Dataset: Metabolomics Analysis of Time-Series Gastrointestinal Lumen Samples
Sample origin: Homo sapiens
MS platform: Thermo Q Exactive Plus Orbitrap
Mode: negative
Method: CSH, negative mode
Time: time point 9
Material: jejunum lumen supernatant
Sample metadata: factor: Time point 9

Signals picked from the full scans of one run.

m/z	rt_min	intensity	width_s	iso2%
149.131	6.04	9.3e4	3	-
135.034	6.05	2.9e5	10	-
393.283	6.05	2.7e5	11	-
344.134	6.05	2.2e5	6	-
450.313	6.05	1.8e5	2	-
383.173	6.05	1.4e5	3	-
126.091	6.05	7.8e4	8	-
508.348	6.06	1.4e5	3	-
334.105	6.07	9.7e4	2	-
213.136	6.08	1.6e5	8	-
213.022	6.08	1.5e5	9	-
483.326	6.08	1.4e5	6	-
292.890	6.10	2.3e5	32	-
838.979	6.10	1.6e5	4	-
211.066	6.10	8.0e4	7	-
439.282	6.11	1.6e5	2	-
501.430	6.11	2.8e5	4	-
838.479	6.11	1.7e5	3	-
358.945	6.11	1.3e5	2	-
418.912	6.11	1.1e5	4	-
455.012	6.11	1.1e5	2	-
381.008	6.12	1.0e5	5	-
286.911	6.13	3.6e5	26	-
116.024	6.13	9.3e4	10	-
215.081	6.13	8.4e4	7	-
212.134	6.14	8.2e5	2	-
213.089	6.14	1.9e5	7	-
116.971	6.14	1.7e5	14	-
156.942	6.14	1.5e5	7	-
212.093	6.14	4.1e5	54	-
725.534	6.14	1.2e5	2	-
138.018	6.14	1.0e5	9	-
701.490	6.14	9.8e4	2	-
233.923	6.16	1.4e5	7	-
366.992	6.16	1.3e5	3	-
288.908	6.16	2.5e5	19	-
292.945	6.18	1.2e5	8	-
370.867	6.18	1.1e5	4	-
213.132	6.18	1.4e5	5	-
374.894	6.18	1.1e5	2	-
212.103	6.20	1.3e5	17	-
902.011	6.20	1.7e5	2	-
276.942	6.21	1.1e5	3	-
344.929	6.22	1.6e5	3	-
196.024	6.22	1.1e5	24	-
215.081	6.23	8.8e4	9	-
902.513	6.23	1.1e5	3	-
409.243	6.24	1.0e5	4	-
619.460	6.24	1.0e5	1	-
269.248	6.24	9.2e4	11	-
214.080	6.24	8.2e5	3	-
501.430	6.24	2.0e5	2	-
846.620	6.24	1.4e5	2	-
387.025	6.24	1.4e5	2	-
276.991	6.24	1.3e5	2	-
234.920	6.25	2.4e5	24	-
213.089	6.25	1.7e5	3	-
440.947	6.25	9.7e4	2	-
213.015	6.25	7.5e4	20	-
212.926	6.25	2.9e5	2	-
211.226	6.25	2.4e5	1	-
212.052	6.27	2.4e5	24	-
325.183	6.27	2.0e5	13	-
156.979	6.27	1.2e5	3	-
129.090	6.27	9.4e4	2	-
449.311	6.28	2.6e5	9	-
439.282	6.28	1.7e5	9	-
297.997	6.28	1.7e5	5	-
116.927	6.28	1.4e5	9	-
446.222	6.28	1.2e5	4	-
445.352	6.28	1.0e5	6	-
394.262	6.29	2.0e5	7	-
114.935	6.29	1.1e5	3	-
492.360	6.29	2.1e5	8	-
155.945	6.29	1.8e5	7	-
786.525	6.29	1.4e5	3	-
215.081	6.29	1.0e5	5	-
409.404	6.30	3.1e5	4	-
483.326	6.30	2.0e5	8	-
156.942	6.30	1.9e5	13	-
370.243	6.30	1.8e5	3	-
344.134	6.30	1.8e5	4	-
137.026	6.30	1.3e5	6	-
484.329	6.30	1.2e5	2	-
139.005	6.31	6.1e5	5	-
208.934	6.31	5.9e5	46	-
800.541	6.31	5.4e5	5	-
445.220	6.31	3.2e5	14	-
135.034	6.31	2.5e5	8	-
211.066	6.31	1.2e5	5	-
210.930	6.32	3.5e5	45	-
482.331	6.32	1.7e5	7	-
882.543	6.32	1.5e5	5	-
292.945	6.32	1.1e5	5	-
176.948	6.32	2.6e5	47	-
447.217	6.32	1.6e5	3	-
508.348	6.32	1.4e5	5	-
173.956	6.33	2.6e5	16	-
220.019	6.33	1.9e5	4	-
127.000	6.34	8.2e5	3	-
